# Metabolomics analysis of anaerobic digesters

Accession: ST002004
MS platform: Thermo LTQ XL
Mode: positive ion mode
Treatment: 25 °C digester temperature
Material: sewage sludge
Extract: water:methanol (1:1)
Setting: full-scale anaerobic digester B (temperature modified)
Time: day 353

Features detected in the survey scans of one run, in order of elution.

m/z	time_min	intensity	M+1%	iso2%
74.096	0.94	7.4e4	-	-
328.321	0.96	1.5e4	-	-
287.116	0.97	3.8e4	-	-
302.305	0.97	3.3e4	24	-
227.175	0.97	1.9e4	-	-
370.331	0.97	7.7e3	-	-
131.081	0.97	7.7e3	-	-
59.061	0.97	7.3e3	-	-
372.347	0.99	1.4e4	-	-
105.090	0.99	9.2e3	-	-
79.029	0.99	8.1e3	-	-
168.068	0.99	7.1e3	-	-
230.046	1.00	1.7e4	-	-
179.040	1.02	2.1e5	-	-
289.041	1.02	1.5e4	-	-
719.058	1.03	4.2e4	-	-
285.032	1.03	1.1e4	-	-
468.389	1.03	7.5e3	-	-
177.043	1.05	2.9e5	-	-
709.072	1.05	1.1e5	-	-
285.046	1.05	7.5e4	-	-
342.044	1.05	2.2e4	-	-
88.063	1.05	1.8e4	-	-
714.064	1.05	1.5e4	-	-
127.050	1.05	7.7e3	-	-
387.179	1.05	7.6e3	-	-
459.350	1.06	7.6e3	-	-
354.284	1.06	7.5e3	-	-
193.143	1.08	1.3e4	-	-
144.138	1.08	7.5e3	-	-
81.044	1.09	7.2e3	-	-
237.169	1.09	7.1e3	-	-
344.041	1.11	7.9e3	-	-
74.096	1.14	6.3e4	-	-
287.117	1.15	2.1e4	-	-
96.921	1.20	8.0e3	-	-
272.258	1.21	1.9e4	-	-
127.050	1.21	7.3e3	-	-
209.138	1.23	1.6e4	-	-
243.097	1.23	1.0e4	-	-
165.113	1.23	9.4e3	-	-
181.037	1.25	5.6e4	-	-
152.099	1.25	7.6e3	-	-
59.060	1.28	3.3e5	-	-
287.028	1.28	7.1e3	-	-
151.096	1.29	1.6e5	-	-
101.071	1.29	1.6e4	-	-
377.326	1.29	1.0e4	-	-
166.107	1.31	1.3e4	-	-
408.368	1.31	7.3e3	-	-
287.116	1.34	1.3e4	-	-
340.047	1.35	8.7e4	-	-
283.049	1.35	5.2e4	-	-
336.053	1.35	4.7e4	-	-
342.044	1.35	3.4e4	-	-
124.087	1.35	1.4e4	-	-
459.351	1.35	9.2e3	-	-
95.024	1.35	7.7e3	-	-
82.052	1.35	7.4e3	-	-
397.294	1.38	9.0e3	-	-
52.087	1.38	7.4e3	-	-
173.078	1.41	1.4e4	-	-
215.089	1.41	1.2e4	-	-
89.059	1.41	8.5e3	-	-
168.122	1.43	7.2e4	-	-
210.133	1.43	4.1e4	-	-
88.063	1.43	1.9e4	-	-
496.420	1.43	1.1e4	-	-
81.044	1.43	1.0e4	-	-
546.399	1.43	7.5e3	-	-
142.016	1.44	2.3e4	-	-
165.113	1.44	8.6e3	-	-
59.060	1.46	2.6e5	-	-
458.346	1.46	2.9e4	-	-
193.107	1.46	1.5e4	-	-
300.201	1.47	7.6e3	-	-
175.096	1.50	6.0e4	-	-
64.015	1.52	1.5e5	-	-
59.060	1.55	2.5e5	-	-
83.060	1.55	7.3e4	-	-
217.104	1.55	4.4e4	-	-
88.063	1.55	1.5e4	-	-
212.149	1.56	6.5e4	-	-
438.378	1.56	1.8e4	-	-
146.980	1.56	1.5e4	-	-
194.070	1.56	1.1e4	-	-
482.404	1.58	1.6e4	-	-
512.414	1.59	7.3e3	-	-
713.067	1.61	3.0e5	-	-
711.069	1.61	2.4e5	6	-
715.064	1.61	2.2e5	-	-
338.050	1.61	1.0e5	-	-
287.044	1.61	5.9e4	-	-
141.066	1.61	1.1e4	-	-
165.113	1.61	8.5e3	-	-
735.992	1.61	8.3e3	-	-
354.285	1.61	8.2e3	-	-
733.996	1.61	7.7e3	-	-
208.118	1.64	9.6e3	-	-
59.060	1.69	2.7e5	-	-
60.044	1.69	2.0e5	-	-
101.071	1.69	1.4e4	-	-
283.175	1.70	1.0e4	-	-
285.031	1.72	1.2e4	-	-
79.989	1.76	2.1e5	-	-
60.044	1.78	2.1e5	-	-
64.015	1.78	2.0e5	-	-
81.987	1.79	1.3e4	-	-
82.052	1.79	9.1e3	-	-
159.043	1.81	3.2e4	-	-
123.092	1.81	1.7e4	-	-
526.430	1.81	1.1e4	-	-
415.324	1.81	1.0e4	-	-
733.995	1.81	7.6e3	-	-
177.043	1.84	1.3e5	-	-
79.989	1.85	2.3e5	-	-
710.069	1.85	7.7e3	-	-
59.060	1.87	2.5e5	-	-
164.110	1.91	1.5e5	-	-
142.016	1.91	2.3e4	-	-
81.044	1.93	7.9e3	-	-
230.046	1.96	1.3e4	-	-
287.029	1.96	7.2e3	-	-
717.061	1.98	1.1e5	-	-
707.076	1.98	2.6e4	-	-
232.043	1.98	1.7e4	-	-
394.352	1.98	1.5e4	-	-
716.060	1.98	1.1e4	-	-
234.040	1.98	1.1e4	-	-
733.996	1.98	1.0e4	-	-
141.066	1.98	7.7e3	-	-
735.993	1.98	7.1e3	-	-
101.070	1.99	1.1e4	-	-
287.116	2.01	1.5e4	-	-
377.325	2.01	7.1e3	-	-
60.044	2.04	2.4e5	-	-
64.015	2.07	2.1e5	-	-
306.263	2.08	2.1e4	-	-
122.096	2.08	9.9e3	-	-
266.124	2.08	9.6e3	-	-
546.398	2.08	7.8e3	-	-
88.063	2.10	9.3e3	-	-
731.999	2.10	8.2e3	-	-
79.989	2.11	2.9e5	-	-
256.175	2.13	5.7e4	-	-
81.987	2.13	1.3e4	-	-
206.900	2.13	7.1e3	-	-
200.901	2.16	8.0e3	-	-
59.060	2.19	2.7e5	-	-
60.044	2.19	2.5e5	-	-
79.029	2.19	8.9e3	-	-
79.989	2.20	3.1e5	-	-
239.148	2.22	9.9e4	-	-
81.987	2.23	1.3e4	-	-
64.015	2.25	2.5e5	-	-
79.989	2.27	3.0e5	-	-
324.069	2.27	1.3e4	-	-
60.044	2.28	2.6e5	-	-
81.044	2.30	9.7e3	-	-
124.087	2.31	1.3e4	-	-
114.091	2.31	1.2e4	-	-
60.044	2.33	2.7e5	-	-
64.015	2.33	2.3e5	-	-
242.284	2.33	3.0e4	-	-
283.174	2.33	2.5e4	-	-
105.042	2.33	8.8e3	-	-
67.029	2.33	7.6e3	-	-
82.052	2.33	7.5e3	-	-
230.047	2.36	1.2e4	-	-
144.138	2.36	7.7e3	-	-
59.060	2.37	2.8e5	-	-
74.096	2.37	5.8e4	-	-
88.063	2.37	9.6e3	-	-
136.061	2.39	1.8e4	-	-
254.159	2.40	4.3e4	-	-
219.122	2.40	2.5e4	-	-
468.389	2.40	1.1e4	-	-
452.394	2.40	8.6e3	-	-
240.152	2.42	9.7e3	-	-
391.284	2.42	8.9e3	-	-
546.398	2.42	7.3e3	-	-
721.055	2.46	1.7e4	-	-
259.115	2.46	1.5e4	-	-
318.300	2.46	1.4e4	-	-
272.170	2.46	7.9e3	-	-
339.047	2.46	7.5e3	-	-
124.086	2.48	1.3e4	-	-
179.040	2.51	1.2e5	-	-
101.070	2.51	1.4e4	-	-
305.157	2.51	1.1e4	-	-
60.044	2.52	1.8e5	-	-
275.277	2.52	5.6e4	10	-
261.130	2.54	2.0e4	-	-
285.032	2.56	8.9e3	-	-
60.044	2.57	1.9e5	-	-
88.063	2.57	9.7e3	-	-
136.061	2.59	3.0e4	-	-
59.060	2.60	2.0e5	-	-
95.024	2.60	7.8e3	-	-
59.060	2.65	2.1e5	-	-
230.248	2.66	7.3e3	-	-
64.015	2.69	1.8e5	-	-
124.087	2.69	1.1e4	-	-
136.061	2.71	6.4e4	-	-
512.414	2.71	8.9e3	-	-
137.045	2.74	3.4e5	-	-
88.075	2.76	2.4e5	-	-
82.052	2.76	7.2e3	-	-
101.071	2.77	1.9e4	-	-
114.091	2.77	1.3e4	-	-
459.350	2.77	8.1e3	-	-
268.096	2.79	1.0e4	-	-
59.060	2.80	1.5e5	-	-
181.027	2.80	2.9e4	-	-
252.102	2.80	9.9e3	-	-
64.015	2.82	2.2e5	-	-
378.322	2.82	9.2e3	-	-
88.075	2.83	3.1e5	-	-
118.086	2.83	7.4e3	-	-
136.061	2.87	2.4e5	-	-
196.027	2.87	8.3e3	-	-
60.044	2.88	2.5e5	-	-
252.103	2.88	1.8e4	-	-
89.079	2.88	9.2e3	-	-
252.097	2.88	8.8e3	-	-
79.989	2.90	3.5e5	2	4
253.106	2.90	2.0e4	-	-
179.972	2.90	1.3e4	-	-
252.120	2.90	8.0e3	-	-
112.895	2.90	7.4e3	-	-
227.175	2.93	3.0e4	-	-
148.096	2.93	2.6e4	-	-
60.044	2.94	2.6e5	-	-
69.044	2.94	1.0e5	-	-
88.075	2.96	3.3e5	-	-
145.097	2.96	4.6e4	-	-
268.108	2.96	1.4e4	-	-
128.070	2.96	1.1e4	-	-
286.106	2.96	8.3e3	-	-
136.061	2.97	2.8e5	-	-
60.044	2.97	2.5e5	2	-
252.113	2.99	2.6e4	-	-
252.104	2.99	2.4e4	-	-
138.042	2.99	8.1e3	-	-
69.044	3.01	1.5e5	3	-
252.115	3.01	2.1e4	-	-
268.097	3.01	1.4e4	-	-
79.989	3.02	3.7e5	-	-
59.060	3.02	1.3e5	-	-
137.043	3.02	1.2e4	-	-
270.107	3.05	1.3e4	-	-
196.027	3.05	1.1e4	-	-
64.015	3.07	2.4e5	-	-
300.201	3.07	5.2e4	-	-
283.026	3.07	1.3e4	-	-
168.068	3.07	8.9e3	-	-
254.116	3.08	7.9e3	-	-
69.044	3.10	2.3e5	-	-
159.043	3.10	1.5e5	-	-
74.096	3.10	4.2e4	-	-
81.044	3.10	8.9e3	-	-
268.097	3.12	1.7e4	-	-
118.086	3.12	1.1e4	-	-
111.066	3.15	1.4e4	-	-
64.015	3.18	2.7e5	-	-
59.060	3.18	1.6e5	-	-
81.987	3.18	2.2e4	-	-
136.061	3.19	3.4e5	-	-
69.044	3.19	2.6e5	-	-
213.054	3.19	2.0e4	-	-
118.086	3.21	8.6e3	-	-
88.075	3.22	3.2e5	-	-
268.096	3.22	1.9e4	-	-
397.294	3.22	9.0e3	-	-
268.110	3.24	2.0e4	-	-
268.090	3.24	7.6e3	-	-
216.064	3.26	7.2e3	-	-
101.071	3.27	2.6e4	-	-
269.101	3.27	2.3e4	-	-
105.042	3.27	7.7e3	-	-
69.044	3.29	3.1e5	-	-
268.112	3.29	1.4e4	-	-
301.205	3.29	7.1e3	-	-
69.044	3.32	3.2e5	-	-
148.096	3.32	1.8e4	-	-
89.079	3.32	8.4e3	-	-
73.039	3.32	7.5e3	-	-
200.902	3.35	1.2e4	-	-
157.993	3.35	7.1e3	-	-
182.948	3.40	1.4e4	-	-
64.015	3.41	2.4e5	-	-
300.053	3.41	1.9e4	-	-
136.061	3.43	3.4e5	-	-
60.044	3.43	3.0e5	-	-
286.120	3.43	1.3e4	-	-
404.143	3.44	8.6e3	-	-
79.989	3.46	3.4e5	-	-
64.015	3.46	2.9e5	-	-
159.043	3.46	1.5e5	-	-
136.061	3.47	3.4e5	-	-
268.098	3.49	1.8e4	-	-
74.096	3.51	5.4e4	4	-
81.987	3.51	2.1e4	-	-
171.043	3.51	9.3e3	-	-
268.116	3.51	8.0e3	-	-
79.989	3.54	3.6e5	-	-
141.032	3.54	1.3e4	-	-
268.113	3.54	8.8e3	-	-
142.016	3.55	7.7e4	-	-
60.044	3.57	2.3e5	2	-
198.922	3.57	7.4e3	-	-
224.114	3.60	1.1e4	-	-
200.902	3.60	9.8e3	-	-
268.111	3.62	1.1e4	-	-
207.043	3.62	1.0e4	-	-
175.001	3.63	1.7e4	-	-
553.209	3.63	8.3e3	-	-
60.044	3.65	2.7e5	-	-
288.116	3.65	7.4e3	-	-
138.042	3.66	1.3e4	-	-
163.017	3.68	4.8e4	-	-
139.050	3.68	1.1e4	-	-
216.064	3.68	7.3e3	-	-
137.043	3.71	1.8e4	-	-
123.092	3.71	7.2e3	-	-
114.091	3.74	1.1e4	-	-
64.015	3.79	2.6e5	-	-
60.044	3.80	3.0e5	-	-
163.017	3.80	4.3e4	-	-
112.050	3.82	7.5e3	-	-
79.989	3.85	3.7e5	-	-
263.009	3.87	1.6e4	-	-
272.100	3.87	1.3e4	-	-
79.989	3.88	3.4e5	-	-
73.039	3.90	8.4e3	-	-
286.107	3.90	7.2e3	-	-
397.294	3.90	7.1e3	-	-
225.054	3.95	7.8e4	-	-
159.043	3.96	1.7e5	-	-
253.093	3.96	2.1e4	-	-
179.972	3.96	1.6e4	-	-
193.143	3.96	8.1e3	-	-
60.044	4.01	3.3e5	-	-
59.060	4.01	1.6e5	-	-
74.096	4.01	5.3e4	-	-
344.228	4.01	4.0e4	18	-
111.066	4.01	2.4e4	-	-
118.086	4.01	1.0e4	-	-
287.116	4.03	4.7e4	-	-
570.457	4.03	7.1e3	-	-
118.086	4.07	7.9e3	-	-
327.201	4.07	7.2e3	-	-
231.170	4.09	8.1e3	-	-
60.044	4.13	2.5e5	-	-
64.015	4.18	3.3e5	-	-
69.044	4.21	3.4e5	-	-
137.043	4.21	9.5e3	-	-
60.044	4.23	2.5e5	-	-
142.016	4.25	7.6e4	-	-
114.091	4.25	1.1e4	-	-
286.107	4.26	9.0e3	-	-
378.321	4.29	1.1e4	-	-
287.116	4.31	4.2e4	-	-
73.039	4.32	8.2e3	-	-
60.044	4.34	2.7e5	-	-
159.043	4.34	1.6e5	-	-
99.055	4.34	7.1e3	-	-
179.972	4.36	1.8e4	-	-
283.026	4.36	1.1e4	-	-
199.038	4.37	1.5e4	-	-
268.098	4.37	8.7e3	-	-
320.982	4.39	8.9e3	-	-
377.145	4.40	1.4e4	-	-
89.079	4.42	1.1e4	-	-
60.044	4.43	2.9e5	-	-
73.039	4.45	8.8e3	-	-
99.055	4.45	7.6e3	-	-
124.087	4.47	1.0e4	-	-
123.092	4.47	9.1e3	-	-
162.946	4.48	1.7e4	-	-
69.044	4.50	3.0e5	-	-
142.016	4.50	7.7e4	-	-
59.060	4.51	1.6e5	-	-
159.043	4.51	1.6e5	-	-
122.096	4.51	7.3e3	-	-
165.113	4.54	7.3e3	-	-
244.190	4.56	1.6e5	9	-
226.180	4.56	3.5e4	-	-
60.044	4.58	2.8e5	-	-
113.070	4.58	9.1e3	-	-
60.044	4.66	3.0e5	-	-
336.201	4.66	8.4e3	-	-
59.060	4.67	1.5e5	-	-
230.175	4.67	1.0e4	-	-
136.061	4.69	3.2e5	-	-
139.050	4.69	2.3e4	-	-
165.113	4.72	7.7e3	-	-
397.294	4.73	8.2e3	-	-
60.044	4.75	3.2e5	1	-
59.060	4.75	1.7e5	-	-
